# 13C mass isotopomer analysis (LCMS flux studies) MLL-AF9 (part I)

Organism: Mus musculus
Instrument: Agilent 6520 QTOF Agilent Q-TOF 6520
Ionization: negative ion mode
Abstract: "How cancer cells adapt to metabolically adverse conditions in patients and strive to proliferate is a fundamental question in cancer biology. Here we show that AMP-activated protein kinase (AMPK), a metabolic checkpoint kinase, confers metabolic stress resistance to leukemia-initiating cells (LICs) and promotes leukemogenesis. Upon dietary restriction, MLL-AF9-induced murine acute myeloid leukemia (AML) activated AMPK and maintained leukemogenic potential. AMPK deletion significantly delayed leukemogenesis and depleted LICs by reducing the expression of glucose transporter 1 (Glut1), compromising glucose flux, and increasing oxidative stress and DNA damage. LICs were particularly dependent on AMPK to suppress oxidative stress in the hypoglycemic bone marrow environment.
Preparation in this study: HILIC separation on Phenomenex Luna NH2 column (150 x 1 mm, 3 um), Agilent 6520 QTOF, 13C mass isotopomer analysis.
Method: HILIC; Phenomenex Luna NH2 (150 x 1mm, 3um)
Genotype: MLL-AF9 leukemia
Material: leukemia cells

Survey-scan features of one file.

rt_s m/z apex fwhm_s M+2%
2047 824.532 1.4e3 11 -
2049 672.606 1.8e3 75 -
2052 465.155 4.5e3 21 -
2052 289.061 1.7e3 11 -
2052 588.514 1.5e3 27 -
2053 704.583 1.8e3 36 -
2053 329.095 1.5e3 9 -
2054 687.597 1.5e3 15 -
2060 465.148 4.0e3 14 -
2060 679.540 1.4e3 12 -
2060 525.142 1.4e3 36 -
2060 359.118 1.3e3 37 -
2061 289.060 1.8e3 19 -
2073 667.298 1.5e3 70 -
2081 257.921 1.3e3 14 -
2083 822.589 1.3e3 8 -
